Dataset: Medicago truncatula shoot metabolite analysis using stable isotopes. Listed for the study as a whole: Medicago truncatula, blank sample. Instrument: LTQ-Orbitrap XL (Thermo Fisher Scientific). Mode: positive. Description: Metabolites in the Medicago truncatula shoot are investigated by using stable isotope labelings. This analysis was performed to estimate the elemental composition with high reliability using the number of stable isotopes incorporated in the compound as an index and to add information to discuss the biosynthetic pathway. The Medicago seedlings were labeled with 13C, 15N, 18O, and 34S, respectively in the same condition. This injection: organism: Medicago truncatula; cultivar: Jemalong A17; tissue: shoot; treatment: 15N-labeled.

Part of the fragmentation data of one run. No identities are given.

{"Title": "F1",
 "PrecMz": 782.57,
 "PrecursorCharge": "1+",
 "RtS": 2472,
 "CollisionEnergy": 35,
 "mz": [385.54, 502.46, 520.40, 576.94, 577.65, 597.58, 598.61, 599.56, 641.72, 684.85, 721.34, 722.47, 723.58, 764.46],
 "i": [5.3, 23.6, 13.4, 5.0, 4.8, 6.6, 24.9, 16.4, 6.3, 3.9, 7.7, 100.0, 45.8, 7.3]}

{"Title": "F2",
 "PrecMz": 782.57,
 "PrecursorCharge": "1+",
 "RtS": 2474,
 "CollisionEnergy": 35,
 "mz": [248.10, 502.45, 520.42, 598.27, 599.09, 599.69, 638.21, 641.55, 683.55, 721.65, 722.43, 723.51, 763.91, 764.84],
 "i": [3.3, 24.5, 6.8, 10.0, 3.3, 5.9, 2.1, 8.4, 2.8, 16.4, 100.0, 70.0, 3.7, 2.3]}

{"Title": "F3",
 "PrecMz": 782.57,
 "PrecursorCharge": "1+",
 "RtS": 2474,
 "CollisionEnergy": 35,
 "mz": [502.22, 503.44, 520.43, 521.61, 527.10, 600.45, 611.89, 640.58, 642.50, 671.58, 690.92, 723.15, 724.38, 765.38],
 "i": [38.5, 34.2, 17.3, 26.4, 18.6, 20.5, 11.2, 13.7, 18.6, 13.9, 10.9, 44.4, 100.0, 25.2]}

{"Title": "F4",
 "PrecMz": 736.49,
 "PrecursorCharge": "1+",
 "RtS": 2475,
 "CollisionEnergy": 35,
 "mz": [455.27, 595.44],
 "i": [2.0, 100.0]}

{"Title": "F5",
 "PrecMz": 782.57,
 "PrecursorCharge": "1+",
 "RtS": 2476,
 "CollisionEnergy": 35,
 "mz": [385.39, 502.39, 520.55, 594.26, 597.59, 598.53, 599.64, 606.94, 641.34, 684.00, 721.91, 722.52, 723.56, 735.62],
 "i": [5.1, 65.2, 31.8, 5.1, 11.5, 17.4, 11.3, 5.6, 12.6, 9.6, 65.9, 100.0, 65.1, 4.5]}

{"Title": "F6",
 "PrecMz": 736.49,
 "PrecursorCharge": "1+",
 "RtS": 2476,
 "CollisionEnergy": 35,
 "mz": [455.31, 595.49],
 "i": [1.7, 100.0]}

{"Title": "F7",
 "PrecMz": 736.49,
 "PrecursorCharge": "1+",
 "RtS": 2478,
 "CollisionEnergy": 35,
 "mz": [455.41, 595.48],
 "i": [1.9, 100.0]}

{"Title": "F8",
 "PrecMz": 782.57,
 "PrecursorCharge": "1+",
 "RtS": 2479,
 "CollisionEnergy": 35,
 "mz": [502.49, 514.48, 520.37, 524.26, 526.71, 597.70, 598.58, 599.66, 621.47, 634.23, 641.34, 721.25, 722.40, 723.56],
 "i": [26.4, 5.5, 17.7, 2.5, 7.5, 3.2, 15.9, 15.4, 5.5, 5.3, 6.5, 3.0, 100.0, 54.6]}

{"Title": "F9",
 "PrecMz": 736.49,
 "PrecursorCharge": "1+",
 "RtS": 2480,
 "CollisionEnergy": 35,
 "mz": [455.41, 595.49],
 "i": [1.5, 100.0]}

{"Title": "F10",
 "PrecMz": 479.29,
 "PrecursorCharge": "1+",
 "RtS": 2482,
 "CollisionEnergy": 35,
 "mz": [245.35, 263.36, 307.38, 337.34, 338.48, 417.19, 419.32, 420.29, 460.43, 461.24],
 "i": [1.6, 4.6, 2.9, 79.2, 3.5, 4.9, 6.0, 1.4, 17.6, 100.0]}

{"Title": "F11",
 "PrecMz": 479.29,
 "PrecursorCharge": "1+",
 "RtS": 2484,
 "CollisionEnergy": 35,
 "mz": [245.32, 263.32, 307.42, 337.36, 338.36, 417.14, 419.39, 420.44, 461.13],
 "i": [1.8, 2.9, 1.9, 66.0, 4.5, 4.7, 6.1, 1.2, 100.0]}

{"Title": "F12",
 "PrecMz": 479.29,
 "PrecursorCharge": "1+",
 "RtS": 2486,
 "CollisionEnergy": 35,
 "mz": [245.33, 263.32, 307.37, 337.36, 338.32, 417.21, 419.29, 420.38, 460.47, 461.23],
 "i": [1.5, 4.4, 2.4, 81.8, 4.7, 4.3, 8.2, 2.6, 18.8, 100.0]}

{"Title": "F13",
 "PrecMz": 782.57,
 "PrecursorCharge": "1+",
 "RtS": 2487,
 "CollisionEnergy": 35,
 "mz": [265.26, 413.37, 502.53, 520.55, 527.26, 576.53, 598.61, 599.55, 639.89, 641.07, 641.77, 702.38, 722.40, 723.49],
 "i": [2.8, 3.1, 24.2, 15.2, 3.0, 2.9, 7.8, 11.3, 5.2, 3.5, 4.9, 2.6, 100.0, 40.1]}

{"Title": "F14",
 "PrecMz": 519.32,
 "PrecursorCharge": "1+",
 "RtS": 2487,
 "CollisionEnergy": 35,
 "mz": [184.15, 185.13, 500.45, 501.42],
 "i": [24.0, 26.8, 62.4, 100.0]}

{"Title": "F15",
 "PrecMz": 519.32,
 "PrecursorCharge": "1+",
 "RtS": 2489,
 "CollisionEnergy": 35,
 "mz": [184.07, 185.10, 500.39, 501.47],
 "i": [19.4, 25.8, 55.4, 100.0]}

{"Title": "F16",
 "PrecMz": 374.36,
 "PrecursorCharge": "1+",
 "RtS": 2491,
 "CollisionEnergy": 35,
 "mz": [118.08, 122.05, 294.49, 312.46, 326.40, 338.51, 356.50],
 "i": [1.7, 4.9, 2.5, 3.3, 100.0, 5.0, 51.4]}

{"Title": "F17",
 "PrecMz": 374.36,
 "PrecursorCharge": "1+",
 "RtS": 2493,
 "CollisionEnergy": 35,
 "mz": [118.12, 122.07, 294.43, 312.45, 326.44, 330.46, 338.48, 356.52],
 "i": [1.3, 4.7, 2.3, 2.2, 100.0, 1.3, 4.2, 49.6]}

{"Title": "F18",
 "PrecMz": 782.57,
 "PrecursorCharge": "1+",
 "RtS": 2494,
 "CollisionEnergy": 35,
 "mz": [479.70, 502.46, 517.59, 520.48, 597.73, 598.60, 599.56, 639.96, 641.41, 721.70, 722.51, 723.48, 731.52, 764.98],
 "i": [3.8, 29.0, 6.3, 18.3, 4.0, 17.9, 6.3, 4.6, 6.8, 14.4, 100.0, 53.1, 8.0, 3.9]}

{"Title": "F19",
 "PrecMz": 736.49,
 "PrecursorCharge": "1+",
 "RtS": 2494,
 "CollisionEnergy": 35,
 "mz": [455.36, 595.47],
 "i": [2.0, 100.0]}

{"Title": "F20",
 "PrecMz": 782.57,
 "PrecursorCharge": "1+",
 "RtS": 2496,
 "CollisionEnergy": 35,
 "mz": [227.59, 385.64, 481.79, 502.45, 520.54, 527.35, 597.47, 598.61, 599.60, 639.86, 641.41, 722.34, 723.46, 763.83],
 "i": [2.9, 3.4, 3.6, 36.9, 29.1, 4.6, 9.8, 16.1, 18.8, 4.0, 19.7, 100.0, 58.8, 12.9]}

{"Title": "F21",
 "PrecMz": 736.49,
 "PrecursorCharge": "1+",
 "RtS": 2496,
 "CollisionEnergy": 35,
 "mz": [455.36, 595.50],
 "i": [2.1, 100.0]}

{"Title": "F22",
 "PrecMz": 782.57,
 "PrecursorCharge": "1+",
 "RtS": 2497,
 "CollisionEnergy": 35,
 "mz": [378.32, 500.57, 502.50, 520.44, 521.70, 598.45, 599.62, 639.62, 640.45, 641.35, 684.67, 722.32, 723.45, 764.56],
 "i": [4.4, 3.1, 36.6, 23.9, 5.0, 14.6, 15.8, 7.0, 2.8, 4.1, 4.4, 100.0, 84.9, 3.8]}

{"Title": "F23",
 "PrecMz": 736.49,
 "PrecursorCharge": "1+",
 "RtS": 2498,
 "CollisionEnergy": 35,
 "mz": [455.29, 595.44],
 "i": [2.3, 100.0]}

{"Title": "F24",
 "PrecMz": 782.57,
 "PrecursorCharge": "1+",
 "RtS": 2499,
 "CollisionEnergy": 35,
 "mz": [455.09, 502.43, 520.33, 527.53, 598.48, 599.49, 630.34, 641.42, 703.48, 721.59, 722.56, 723.61, 763.51, 764.80],
 "i": [5.3, 35.2, 10.2, 4.4, 11.9, 17.6, 5.0, 12.6, 4.1, 9.7, 100.0, 53.3, 7.0, 4.6]}

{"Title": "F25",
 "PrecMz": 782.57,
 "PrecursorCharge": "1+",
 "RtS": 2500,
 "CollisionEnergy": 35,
 "mz": [447.36, 502.30, 503.37, 504.52, 520.46, 521.62, 522.52, 642.59, 643.64, 697.00, 724.57, 725.50, 752.64, 766.43],
 "i": [34.8, 98.5, 59.0, 95.8, 91.8, 50.9, 31.0, 66.1, 42.7, 31.0, 100.0, 48.7, 32.7, 29.4]}

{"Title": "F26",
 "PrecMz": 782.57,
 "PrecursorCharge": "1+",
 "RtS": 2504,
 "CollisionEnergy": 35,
 "mz": [307.10, 456.02, 502.60, 503.46, 504.62, 521.39, 522.50, 641.81, 643.53, 710.26, 721.31, 724.42, 725.37, 766.51],
 "i": [15.0, 20.1, 50.9, 31.2, 34.9, 43.6, 21.2, 20.9, 39.3, 19.7, 26.4, 100.0, 42.9, 31.4]}

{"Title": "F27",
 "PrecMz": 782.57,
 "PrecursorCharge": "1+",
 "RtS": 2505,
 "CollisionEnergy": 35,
 "mz": [317.04, 366.13, 502.70, 503.60, 513.59, 521.48, 599.18, 600.57, 640.68, 642.33, 722.78, 723.54, 724.41, 751.32],
 "i": [27.6, 14.4, 100.0, 65.1, 24.3, 24.9, 24.4, 18.3, 13.5, 32.8, 14.4, 41.4, 75.6, 36.2]}

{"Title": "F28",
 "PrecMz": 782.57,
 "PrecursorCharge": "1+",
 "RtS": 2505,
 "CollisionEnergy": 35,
 "mz": [369.43, 502.58, 503.50, 504.56, 520.72, 521.57, 601.62, 641.66, 642.96, 643.86, 721.37, 724.58, 725.57, 766.52],
 "i": [18.2, 36.8, 60.6, 41.5, 49.7, 32.5, 19.0, 45.4, 40.2, 41.2, 32.9, 100.0, 68.3, 41.6]}

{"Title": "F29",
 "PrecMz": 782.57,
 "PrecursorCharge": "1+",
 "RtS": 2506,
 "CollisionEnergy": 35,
 "mz": [438.54, 502.40, 520.42, 526.52, 597.94, 598.58, 599.58, 639.12, 641.38, 642.53, 683.45, 722.28, 723.49, 736.71],
 "i": [2.7, 23.1, 10.8, 2.8, 5.6, 8.7, 16.9, 2.7, 5.8, 3.1, 3.5, 100.0, 29.8, 4.3]}

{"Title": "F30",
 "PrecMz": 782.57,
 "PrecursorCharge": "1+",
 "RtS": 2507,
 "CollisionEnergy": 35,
 "mz": [502.53, 503.56, 520.51, 521.51, 599.86, 611.85, 622.79, 639.52, 642.03, 724.15, 724.78, 751.42, 759.80, 765.54],
 "i": [72.7, 14.8, 36.0, 29.7, 16.6, 12.8, 9.0, 8.5, 9.3, 100.0, 9.6, 9.9, 9.1, 15.9]}

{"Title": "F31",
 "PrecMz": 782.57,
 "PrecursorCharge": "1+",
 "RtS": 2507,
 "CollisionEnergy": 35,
 "mz": [448.34, 461.30, 502.46, 503.60, 504.61, 520.49, 521.54, 522.44, 579.67, 641.62, 643.42, 644.14, 724.37, 766.62],
 "i": [13.2, 7.8, 27.9, 31.1, 11.4, 15.6, 22.4, 16.1, 7.5, 7.6, 22.1, 10.7, 100.0, 13.9]}

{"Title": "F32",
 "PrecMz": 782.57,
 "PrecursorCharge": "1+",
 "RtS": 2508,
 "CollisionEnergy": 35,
 "mz": [502.43, 520.39, 597.68, 598.59, 599.61, 602.18, 638.73, 639.57, 640.85, 641.47, 721.21, 722.44, 723.44, 763.57],
 "i": [30.4, 23.7, 5.6, 8.6, 14.4, 3.7, 6.2, 5.9, 5.3, 7.4, 6.0, 100.0, 43.4, 3.2]}

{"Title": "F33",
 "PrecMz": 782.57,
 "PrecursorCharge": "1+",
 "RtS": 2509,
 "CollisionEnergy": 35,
 "mz": [387.01, 502.41, 503.57, 504.52, 506.35, 520.44, 521.59, 522.42, 599.10, 641.70, 643.15, 723.87, 724.79, 766.52],
 "i": [35.1, 24.9, 25.4, 44.9, 17.6, 38.1, 35.9, 32.4, 17.0, 42.7, 40.8, 33.3, 83.3, 100.0]}

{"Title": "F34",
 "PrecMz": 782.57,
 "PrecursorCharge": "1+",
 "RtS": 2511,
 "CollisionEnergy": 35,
 "mz": [502.51, 503.44, 520.31, 521.48, 600.80, 641.23, 642.47, 643.56, 721.34, 723.91, 724.63, 725.53, 765.94, 766.69],
 "i": [49.5, 59.5, 84.2, 64.7, 52.6, 28.0, 47.0, 96.5, 62.3, 94.4, 100.0, 54.3, 33.4, 27.5]}

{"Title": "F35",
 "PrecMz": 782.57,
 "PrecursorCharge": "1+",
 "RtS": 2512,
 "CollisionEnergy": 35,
 "mz": [438.31, 502.56, 520.44, 576.13, 598.58, 599.52, 638.60, 640.66, 641.56, 683.69, 721.27, 722.43, 723.45, 763.65],
 "i": [2.5, 16.9, 11.6, 5.8, 11.7, 6.5, 3.4, 9.8, 7.0, 2.8, 5.1, 100.0, 55.1, 5.8]}

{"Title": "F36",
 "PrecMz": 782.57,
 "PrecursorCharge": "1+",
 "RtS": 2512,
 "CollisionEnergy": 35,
 "mz": [483.36, 502.32, 503.47, 520.33, 521.38, 599.58, 600.80, 607.57, 621.34, 624.95, 640.53, 723.10, 724.30, 765.23],
 "i": [13.3, 38.5, 60.6, 20.8, 21.3, 12.6, 13.2, 13.8, 12.3, 12.3, 16.8, 100.0, 92.7, 17.5]}

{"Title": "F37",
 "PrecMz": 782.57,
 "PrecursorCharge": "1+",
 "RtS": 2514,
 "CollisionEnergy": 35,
 "mz": [502.52, 520.29, 580.31, 598.53, 599.50, 639.31, 640.31, 641.49, 720.68, 721.47, 722.47, 723.41, 739.55, 763.61],
 "i": [26.0, 34.4, 3.2, 11.6, 14.5, 6.0, 6.8, 6.1, 3.7, 12.1, 100.0, 58.4, 3.9, 3.0]}

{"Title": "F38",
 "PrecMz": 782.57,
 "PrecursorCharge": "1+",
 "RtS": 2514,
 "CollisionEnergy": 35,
 "mz": [437.24, 502.49, 503.48, 520.38, 521.42, 589.85, 599.49, 600.64, 603.77, 640.86, 642.29, 723.29, 724.51, 765.72],
 "i": [8.2, 63.2, 40.2, 57.2, 45.2, 8.9, 10.8, 10.5, 9.1, 18.4, 16.5, 100.0, 93.8, 8.5]}

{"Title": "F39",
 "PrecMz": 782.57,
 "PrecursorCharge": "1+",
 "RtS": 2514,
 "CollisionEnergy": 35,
 "mz": [502.42, 503.51, 504.48, 520.54, 522.37, 543.59, 601.78, 608.38, 643.76, 724.41, 725.02, 725.70, 729.10, 766.61],
 "i": [62.5, 100.0, 45.7, 40.0, 65.1, 33.3, 54.4, 24.6, 64.3, 73.9, 33.1, 22.4, 30.1, 88.1]}

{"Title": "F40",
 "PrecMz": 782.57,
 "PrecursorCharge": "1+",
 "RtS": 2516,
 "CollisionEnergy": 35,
 "mz": [502.66, 504.44, 520.33, 521.33, 522.38, 600.96, 601.83, 641.73, 643.29, 723.96, 724.72, 725.48, 765.42, 766.50],
 "i": [83.7, 82.8, 57.5, 47.9, 50.1, 25.0, 34.1, 22.7, 22.7, 100.0, 60.8, 67.7, 23.8, 33.9]}

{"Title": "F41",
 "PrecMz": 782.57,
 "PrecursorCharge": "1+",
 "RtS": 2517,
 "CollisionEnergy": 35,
 "mz": [456.38, 502.50, 520.40, 597.54, 598.73, 599.75, 637.44, 639.75, 641.27, 721.54, 722.44, 723.39, 763.60, 764.70],
 "i": [2.2, 19.3, 12.4, 5.8, 12.3, 6.6, 2.2, 2.8, 11.4, 12.6, 100.0, 33.9, 4.0, 3.9]}

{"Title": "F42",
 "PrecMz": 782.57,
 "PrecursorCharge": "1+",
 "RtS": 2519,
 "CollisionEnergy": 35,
 "mz": [385.31, 502.42, 520.43, 597.60, 598.48, 599.55, 627.47, 641.53, 684.63, 721.76, 722.40, 723.45, 763.45, 764.47],
 "i": [4.7, 34.6, 11.7, 7.2, 14.1, 12.3, 5.5, 8.1, 4.7, 5.4, 100.0, 56.4, 4.4, 5.1]}

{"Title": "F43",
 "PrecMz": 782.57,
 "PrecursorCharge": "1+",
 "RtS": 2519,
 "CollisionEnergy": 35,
 "mz": [501.37, 502.49, 503.56, 520.81, 521.60, 599.99, 600.81, 642.35, 643.30, 723.56, 724.54, 760.01, 765.65, 767.26],
 "i": [30.2, 54.1, 58.9, 70.8, 32.3, 38.5, 28.3, 21.3, 22.1, 69.2, 100.0, 33.9, 25.3, 27.4]}

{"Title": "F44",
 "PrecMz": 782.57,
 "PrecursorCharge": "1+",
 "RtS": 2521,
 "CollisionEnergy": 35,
 "mz": [463.39, 502.40, 520.45, 576.57, 597.43, 598.62, 599.50, 640.51, 641.66, 721.74, 722.43, 723.55, 763.28, 764.07],
 "i": [4.6, 26.2, 14.5, 3.2, 3.9, 15.0, 9.0, 3.2, 4.9, 31.3, 100.0, 59.9, 5.0, 8.0]}

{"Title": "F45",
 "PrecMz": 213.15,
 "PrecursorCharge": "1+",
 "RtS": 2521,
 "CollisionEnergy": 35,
 "mz": [181.08],
 "i": [100.0]}

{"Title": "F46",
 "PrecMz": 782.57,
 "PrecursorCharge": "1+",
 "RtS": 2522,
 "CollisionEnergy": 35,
 "mz": [385.53, 502.47, 520.33, 598.54, 599.77, 639.43, 641.33, 684.69, 718.32, 721.34, 722.49, 723.55, 746.77, 764.60],
 "i": [5.6, 45.4, 30.5, 14.6, 17.4, 6.4, 14.7, 5.2, 5.9, 17.6, 100.0, 49.6, 7.1, 4.7]}

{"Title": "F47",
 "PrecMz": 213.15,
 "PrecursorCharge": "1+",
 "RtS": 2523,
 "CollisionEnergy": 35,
 "mz": [181.23],
 "i": [100.0]}

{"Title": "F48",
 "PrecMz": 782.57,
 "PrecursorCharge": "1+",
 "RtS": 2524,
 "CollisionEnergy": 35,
 "mz": [385.41, 459.29, 502.49, 520.45, 598.68, 599.56, 638.71, 640.44, 641.58, 683.69, 705.61, 722.34, 723.00, 723.64],
 "i": [3.6, 3.0, 22.3, 15.3, 10.7, 6.3, 3.0, 6.8, 6.8, 7.7, 7.2, 100.0, 11.5, 41.8]}

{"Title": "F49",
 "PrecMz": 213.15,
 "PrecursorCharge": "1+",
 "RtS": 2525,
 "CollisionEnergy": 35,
 "mz": [181.15],
 "i": [100.0]}

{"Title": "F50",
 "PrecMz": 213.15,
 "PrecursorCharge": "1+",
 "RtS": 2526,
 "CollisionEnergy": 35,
 "mz": [181.10],
 "i": [100.0]}

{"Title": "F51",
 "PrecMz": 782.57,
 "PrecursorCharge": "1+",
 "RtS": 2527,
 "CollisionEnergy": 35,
 "mz": [401.16, 502.45, 503.39, 514.40, 520.28, 521.55, 600.55, 607.48, 642.38, 685.28, 723.12, 724.48, 737.71, 765.19],
 "i": [12.5, 68.7, 49.8, 8.5, 19.5, 27.6, 15.9, 12.4, 28.9, 23.8, 35.5, 100.0, 8.4, 22.2]}

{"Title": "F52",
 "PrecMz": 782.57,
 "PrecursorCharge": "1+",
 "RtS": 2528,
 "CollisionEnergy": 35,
 "mz": [443.33, 500.74, 502.52, 520.41, 530.63, 576.29, 598.69, 599.42, 623.01, 639.74, 718.87, 722.40, 723.35, 767.23],
 "i": [2.8, 2.4, 9.3, 9.0, 3.0, 2.0, 6.7, 3.6, 2.1, 2.0, 2.4, 100.0, 29.2, 2.4]}

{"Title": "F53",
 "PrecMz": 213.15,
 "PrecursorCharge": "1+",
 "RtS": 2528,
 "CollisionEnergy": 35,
 "mz": [181.10, 195.19],
 "i": [100.0, 1.1]}

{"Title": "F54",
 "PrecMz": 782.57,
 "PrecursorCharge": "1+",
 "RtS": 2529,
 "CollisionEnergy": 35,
 "mz": [371.72, 443.58, 467.77, 502.46, 520.47, 598.43, 599.64, 638.79, 641.42, 670.34, 721.69, 722.51, 723.52, 764.79],
 "i": [6.0, 3.9, 5.0, 30.8, 15.9, 14.9, 9.2, 6.4, 10.4, 3.3, 11.4, 100.0, 50.3, 6.2]}

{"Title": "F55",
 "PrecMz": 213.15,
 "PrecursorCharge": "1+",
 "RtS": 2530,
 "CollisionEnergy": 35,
 "mz": [181.14],
 "i": [100.0]}

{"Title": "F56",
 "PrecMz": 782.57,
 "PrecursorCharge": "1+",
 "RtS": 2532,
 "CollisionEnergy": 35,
 "mz": [502.45, 503.43, 504.57, 520.58, 521.53, 601.57, 640.80, 641.60, 643.23, 724.45, 725.40, 738.43, 766.59, 768.03],
 "i": [77.4, 23.9, 59.3, 49.8, 18.9, 53.9, 26.4, 36.5, 44.1, 100.0, 18.9, 25.5, 53.2, 16.5]}

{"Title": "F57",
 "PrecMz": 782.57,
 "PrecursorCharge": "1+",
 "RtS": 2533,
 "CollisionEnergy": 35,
 "mz": [502.43, 503.45, 520.47, 521.39, 599.91, 611.52, 642.61, 685.78, 695.56, 715.59, 723.24, 723.88, 724.56, 765.62],
 "i": [100.0, 42.4, 13.0, 35.3, 17.9, 10.2, 39.2, 14.6, 10.6, 11.1, 51.5, 18.5, 98.3, 12.6]}

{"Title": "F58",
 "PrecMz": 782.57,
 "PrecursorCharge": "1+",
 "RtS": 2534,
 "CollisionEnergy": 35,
 "mz": [500.29, 502.61, 503.50, 504.64, 520.21, 521.27, 522.33, 601.75, 642.40, 643.62, 677.57, 686.40, 724.38, 725.69],
 "i": [16.6, 55.8, 46.1, 36.6, 26.7, 16.8, 17.2, 19.0, 32.1, 51.3, 16.4, 17.3, 100.0, 48.5]}

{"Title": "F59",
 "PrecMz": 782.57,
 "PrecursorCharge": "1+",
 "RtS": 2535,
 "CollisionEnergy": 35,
 "mz": [427.22, 502.66, 520.46, 590.77, 597.53, 598.54, 599.62, 638.48, 639.54, 641.58, 697.83, 721.36, 722.44, 723.52],
 "i": [2.5, 25.5, 23.9, 2.7, 2.7, 20.1, 14.7, 6.6, 14.4, 3.9, 2.5, 10.7, 100.0, 55.4]}

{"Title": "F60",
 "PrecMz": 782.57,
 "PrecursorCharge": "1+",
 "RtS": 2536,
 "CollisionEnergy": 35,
 "mz": [461.47, 502.58, 520.34, 598.72, 599.51, 629.05, 638.85, 639.69, 640.55, 691.61, 722.34, 723.45, 750.21, 764.68],
 "i": [3.7, 41.9, 20.6, 4.7, 5.4, 6.7, 16.8, 4.6, 7.9, 3.8, 100.0, 85.6, 3.7, 3.5]}

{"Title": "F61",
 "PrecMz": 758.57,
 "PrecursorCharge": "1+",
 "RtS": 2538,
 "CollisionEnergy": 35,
 "mz": [455.31, 471.47, 478.40, 496.47, 497.44, 502.70, 519.59, 574.48, 599.51, 617.78, 715.42, 716.38, 725.38, 739.93],
 "i": [31.9, 46.8, 27.3, 65.9, 36.9, 77.6, 33.4, 24.1, 39.4, 37.1, 100.0, 37.9, 23.9, 32.3]}

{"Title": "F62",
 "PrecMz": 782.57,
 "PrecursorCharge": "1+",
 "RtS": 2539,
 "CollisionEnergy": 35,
 "mz": [351.35, 386.29, 502.56, 503.45, 521.33, 600.29, 640.67, 672.50, 685.71, 720.54, 722.25, 723.47, 724.57, 765.59],
 "i": [11.2, 11.5, 36.4, 69.4, 34.7, 12.7, 15.9, 14.0, 15.1, 13.4, 11.5, 42.7, 100.0, 25.8]}

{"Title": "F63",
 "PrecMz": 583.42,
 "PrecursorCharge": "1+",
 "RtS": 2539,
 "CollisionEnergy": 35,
 "mz": [207.07, 209.27, 221.22, 247.21, 357.44, 364.33, 377.36, 385.39, 399.36, 425.48, 477.39, 491.42, 547.41, 565.38],
 "i": [2.9, 2.9, 13.0, 2.9, 2.5, 2.8, 5.2, 3.6, 5.9, 11.4, 5.6, 100.0, 3.1, 19.1]}

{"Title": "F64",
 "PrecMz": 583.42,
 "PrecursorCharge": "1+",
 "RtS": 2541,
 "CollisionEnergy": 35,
 "mz": [209.17, 221.25, 235.29, 247.31, 364.37, 375.49, 377.47, 385.30, 399.40, 425.39, 477.38, 491.52, 547.46, 565.49],
 "i": [2.3, 13.5, 3.2, 2.4, 2.8, 3.1, 5.3, 5.2, 5.9, 11.8, 3.7, 100.0, 2.3, 16.6]}

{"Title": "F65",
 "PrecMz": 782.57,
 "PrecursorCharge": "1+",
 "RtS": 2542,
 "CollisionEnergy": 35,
 "mz": [502.38, 520.37, 598.53, 599.62, 603.82, 638.66, 639.57, 641.61, 665.62, 721.36, 722.41, 723.43, 753.78, 763.68],
 "i": [38.7, 14.3, 12.2, 20.5, 4.1, 6.2, 5.7, 3.6, 3.4, 17.1, 100.0, 36.4, 4.8, 3.4]}

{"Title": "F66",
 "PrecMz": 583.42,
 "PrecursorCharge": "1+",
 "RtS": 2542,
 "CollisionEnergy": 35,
 "mz": [197.29, 209.10, 221.21, 364.38, 375.27, 377.35, 385.48, 399.29, 425.41, 477.50, 491.42, 547.53, 564.92, 565.57],
 "i": [2.6, 3.5, 12.6, 3.2, 3.1, 5.6, 5.2, 4.6, 10.0, 4.8, 100.0, 2.7, 3.5, 14.4]}

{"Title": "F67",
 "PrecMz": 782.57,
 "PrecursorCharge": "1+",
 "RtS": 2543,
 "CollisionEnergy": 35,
 "mz": [502.45, 520.41, 534.35, 597.51, 598.27, 599.55, 620.79, 638.30, 639.34, 641.49, 720.86, 722.39, 723.51, 763.52],
 "i": [17.1, 17.4, 1.9, 3.4, 5.3, 22.6, 3.6, 7.8, 4.8, 9.6, 2.9, 100.0, 41.1, 2.6]}

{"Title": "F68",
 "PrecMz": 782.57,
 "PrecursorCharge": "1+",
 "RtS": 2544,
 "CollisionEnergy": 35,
 "mz": [351.39, 502.48, 503.59, 520.23, 521.42, 523.37, 599.58, 600.60, 621.51, 642.46, 723.19, 724.51, 765.16, 765.89],
 "i": [9.0, 27.2, 24.4, 14.5, 18.9, 11.0, 16.0, 12.3, 8.9, 24.7, 44.8, 100.0, 12.4, 15.4]}

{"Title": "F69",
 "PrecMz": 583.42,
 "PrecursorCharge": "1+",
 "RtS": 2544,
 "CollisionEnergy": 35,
 "mz": [209.23, 221.13, 357.35, 364.30, 375.25, 377.34, 385.43, 399.32, 425.39, 477.37, 491.45, 509.52, 547.40, 565.45],
 "i": [3.5, 12.7, 2.2, 3.6, 3.5, 4.9, 3.6, 5.1, 8.9, 4.2, 100.0, 2.4, 2.9, 18.7]}

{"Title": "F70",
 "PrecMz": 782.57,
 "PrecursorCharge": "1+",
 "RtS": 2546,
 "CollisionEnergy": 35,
 "mz": [502.42, 503.52, 504.50, 520.39, 521.57, 522.42, 578.66, 601.65, 641.27, 642.52, 643.69, 724.28, 725.36, 766.43],
 "i": [33.1, 32.2, 29.9, 34.1, 21.7, 21.3, 12.8, 12.3, 12.7, 13.3, 14.0, 100.0, 24.3, 19.4]}

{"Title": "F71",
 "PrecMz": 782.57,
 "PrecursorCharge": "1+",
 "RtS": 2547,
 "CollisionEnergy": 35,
 "mz": [385.46, 502.36, 520.49, 577.27, 598.70, 599.55, 639.01, 640.18, 641.45, 684.76, 722.35, 723.35, 738.67, 764.66],
 "i": [4.7, 29.7, 14.2, 2.5, 12.4, 7.4, 6.7, 11.9, 2.9, 2.5, 100.0, 49.4, 3.4, 3.3]}

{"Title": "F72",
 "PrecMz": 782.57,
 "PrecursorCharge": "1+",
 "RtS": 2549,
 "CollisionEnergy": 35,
 "mz": [502.49, 504.36, 520.52, 598.24, 599.44, 619.96, 638.46, 639.78, 641.10, 641.83, 721.61, 722.48, 723.47, 764.51],
 "i": [34.7, 3.1, 27.6, 13.5, 8.5, 5.3, 6.4, 4.6, 7.2, 5.1, 14.6, 100.0, 60.1, 5.3]}

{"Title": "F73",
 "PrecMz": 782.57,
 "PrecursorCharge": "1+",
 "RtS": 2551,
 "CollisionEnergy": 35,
 "mz": [478.86, 502.56, 504.47, 520.52, 521.45, 522.53, 530.82, 640.65, 641.36, 642.81, 643.60, 694.40, 724.33, 766.26],
 "i": [24.4, 22.0, 49.2, 100.0, 41.8, 94.5, 24.9, 22.3, 49.2, 38.6, 62.9, 31.8, 63.5, 40.1]}

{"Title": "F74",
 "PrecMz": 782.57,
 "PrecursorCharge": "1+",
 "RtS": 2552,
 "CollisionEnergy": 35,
 "mz": [385.49, 502.45, 520.30, 598.69, 599.64, 638.42, 639.17, 641.59, 683.62, 721.51, 722.45, 723.46, 763.09, 764.35],
 "i": [3.9, 22.2, 18.2, 17.1, 11.5, 4.4, 5.5, 12.3, 3.7, 14.3, 100.0, 70.0, 3.5, 7.1]}

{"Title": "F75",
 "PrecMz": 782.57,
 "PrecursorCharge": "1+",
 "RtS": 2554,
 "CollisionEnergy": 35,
 "mz": [443.49, 502.36, 520.42, 597.63, 598.59, 599.52, 639.53, 641.47, 678.38, 683.56, 722.34, 723.59, 763.67, 764.65],
 "i": [3.1, 28.4, 21.5, 3.1, 6.7, 12.1, 11.3, 8.4, 2.9, 5.4, 100.0, 57.6, 7.7, 8.3]}

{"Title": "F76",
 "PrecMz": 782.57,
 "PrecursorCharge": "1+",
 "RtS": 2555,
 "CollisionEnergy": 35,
 "mz": [403.34, 484.65, 502.43, 520.37, 598.60, 599.71, 638.86, 639.59, 640.65, 641.54, 722.24, 723.42, 739.14, 764.48],
 "i": [3.7, 6.1, 22.4, 29.1, 22.7, 7.1, 4.6, 8.3, 6.4, 13.0, 97.7, 100.0, 4.6, 4.4]}

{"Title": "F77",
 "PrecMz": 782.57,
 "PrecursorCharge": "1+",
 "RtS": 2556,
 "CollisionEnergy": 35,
 "mz": [503.34, 504.52, 520.41, 521.54, 522.49, 564.47, 601.13, 601.75, 641.77, 643.48, 686.71, 724.54, 725.49, 765.90],
 "i": [82.2, 46.5, 49.5, 21.9, 30.3, 15.7, 28.5, 21.9, 49.5, 100.0, 17.7, 40.1, 23.7, 22.4]}

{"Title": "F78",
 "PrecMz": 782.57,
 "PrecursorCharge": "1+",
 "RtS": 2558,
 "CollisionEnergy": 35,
 "mz": [502.73, 503.74, 504.49, 520.33, 522.45, 642.06, 643.44, 648.13, 724.39, 725.44, 741.38, 762.42, 765.64, 766.41],
 "i": [74.0, 35.7, 54.4, 69.2, 36.4, 20.7, 100.0, 18.8, 90.4, 57.2, 17.0, 17.3, 17.9, 42.2]}

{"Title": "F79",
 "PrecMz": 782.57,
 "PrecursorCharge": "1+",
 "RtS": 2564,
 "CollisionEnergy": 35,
 "mz": [502.47, 520.44, 598.50, 599.62, 601.40, 639.19, 641.54, 658.96, 711.59, 720.47, 721.42, 722.38, 723.46, 750.24],
 "i": [51.7, 16.8, 12.5, 18.0, 5.4, 12.2, 12.5, 6.2, 6.7, 5.8, 9.9, 100.0, 50.3, 7.5]}

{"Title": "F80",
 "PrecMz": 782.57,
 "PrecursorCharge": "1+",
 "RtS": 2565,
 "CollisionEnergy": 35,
 "mz": [461.48, 499.87, 502.63, 504.50, 520.47, 582.96, 599.54, 624.63, 641.63, 642.61, 643.68, 725.44, 762.51, 766.54],
 "i": [23.6, 25.6, 100.0, 19.9, 21.0, 17.3, 18.6, 21.0, 74.3, 27.8, 33.2, 47.4, 18.7, 29.7]}

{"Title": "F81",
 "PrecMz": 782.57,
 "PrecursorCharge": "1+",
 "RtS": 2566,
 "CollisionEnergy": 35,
 "mz": [459.15, 502.43, 503.42, 519.77, 520.58, 521.35, 599.65, 600.49, 621.38, 640.46, 641.80, 642.84, 724.25, 765.46],
 "i": [8.1, 19.3, 19.1, 8.5, 7.0, 7.8, 9.0, 14.4, 5.8, 6.4, 5.3, 6.2, 100.0, 26.0]}

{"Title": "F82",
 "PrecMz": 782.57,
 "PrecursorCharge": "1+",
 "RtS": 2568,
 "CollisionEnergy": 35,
 "mz": [385.44, 425.28, 502.59, 503.40, 504.97, 520.66, 591.21, 600.61, 640.64, 653.43, 674.08, 723.52, 724.43, 765.31],
 "i": [20.2, 19.7, 92.9, 42.7, 22.4, 33.8, 24.4, 26.3, 48.6, 22.8, 22.5, 83.1, 100.0, 41.7]}

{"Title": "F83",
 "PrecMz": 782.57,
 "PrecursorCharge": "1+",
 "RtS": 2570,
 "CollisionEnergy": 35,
 "mz": [422.25, 491.34, 502.41, 503.57, 520.55, 521.31, 596.31, 601.60, 641.44, 643.05, 643.73, 686.35, 724.34, 725.70],
 "i": [11.7, 11.6, 31.0, 27.9, 23.6, 16.3, 13.7, 15.8, 25.0, 12.7, 28.4, 11.9, 100.0, 28.2]}

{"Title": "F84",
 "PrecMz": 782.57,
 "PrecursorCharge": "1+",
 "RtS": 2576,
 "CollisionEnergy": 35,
 "mz": [466.68, 502.36, 519.83, 520.48, 597.47, 598.46, 599.45, 639.04, 640.76, 641.52, 721.48, 722.41, 723.43, 746.49],
 "i": [3.1, 25.6, 3.9, 15.5, 5.0, 11.4, 10.3, 3.3, 8.7, 11.4, 10.6, 100.0, 56.4, 3.2]}

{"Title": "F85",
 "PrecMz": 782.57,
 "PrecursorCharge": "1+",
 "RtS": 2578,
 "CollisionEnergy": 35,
 "mz": [253.24, 502.57, 520.42, 526.90, 598.63, 599.50, 639.11, 640.41, 641.46, 695.61, 721.15, 722.44, 723.45, 766.95],
 "i": [3.9, 35.3, 21.1, 3.7, 13.2, 9.7, 9.0, 3.3, 13.3, 3.2, 5.2, 100.0, 66.3, 6.4]}

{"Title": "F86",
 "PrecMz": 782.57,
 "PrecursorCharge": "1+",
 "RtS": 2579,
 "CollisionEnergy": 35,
 "mz": [454.49, 502.29, 503.49, 520.46, 521.40, 522.49, 600.71, 641.76, 643.57, 723.88, 724.71, 725.71, 742.68, 766.41],
 "i": [19.8, 35.9, 100.0, 34.7, 49.1, 24.1, 21.5, 20.8, 48.0, 37.8, 34.5, 24.0, 43.0, 72.3]}

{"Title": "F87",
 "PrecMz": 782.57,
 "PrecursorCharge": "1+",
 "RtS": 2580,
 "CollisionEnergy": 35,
 "mz": [385.32, 502.49, 504.25, 520.51, 597.40, 598.52, 599.53, 621.56, 683.94, 719.37, 721.75, 722.42, 723.40, 764.51],
 "i": [3.1, 35.6, 3.4, 16.2, 4.1, 13.0, 7.6, 3.2, 2.9, 3.7, 17.4, 100.0, 44.1, 9.9]}

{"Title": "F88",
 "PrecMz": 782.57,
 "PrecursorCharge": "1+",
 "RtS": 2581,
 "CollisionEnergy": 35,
 "mz": [502.53, 503.55, 520.36, 521.39, 522.59, 575.73, 601.05, 640.37, 642.75, 643.46, 724.42, 725.57, 765.53, 766.39],
 "i": [100.0, 40.9, 20.6, 33.1, 37.9, 19.4, 18.3, 25.5, 28.3, 78.4, 72.5, 46.0, 19.0, 26.0]}

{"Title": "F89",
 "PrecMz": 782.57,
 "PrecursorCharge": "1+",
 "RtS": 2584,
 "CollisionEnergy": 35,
 "mz": [309.06, 502.32, 504.81, 520.42, 522.47, 585.08, 601.76, 622.66, 642.73, 643.49, 656.03, 724.35, 725.46, 762.51],
 "i": [17.4, 49.0, 35.3, 59.5, 23.0, 15.9, 31.8, 16.0, 17.9, 58.4, 17.8, 16.6, 100.0, 16.0]}

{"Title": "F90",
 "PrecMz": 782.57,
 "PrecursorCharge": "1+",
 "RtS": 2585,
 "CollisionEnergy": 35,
 "mz": [486.42, 502.25, 520.49, 565.42, 597.46, 598.73, 639.53, 640.62, 641.36, 721.65, 722.46, 723.41, 745.56, 763.59],
 "i": [3.0, 37.7, 15.4, 4.1, 4.1, 6.0, 3.3, 5.3, 6.4, 20.9, 100.0, 42.7, 6.0, 3.1]}

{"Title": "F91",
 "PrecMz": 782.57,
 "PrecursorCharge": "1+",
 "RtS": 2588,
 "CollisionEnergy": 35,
 "mz": [502.54, 503.35, 504.17, 520.45, 521.52, 522.52, 622.60, 641.51, 642.70, 643.69, 685.57, 723.87, 724.60, 766.32],
 "i": [44.3, 24.4, 37.4, 15.5, 64.1, 24.4, 18.3, 15.6, 22.9, 56.0, 18.7, 47.7, 100.0, 29.3]}
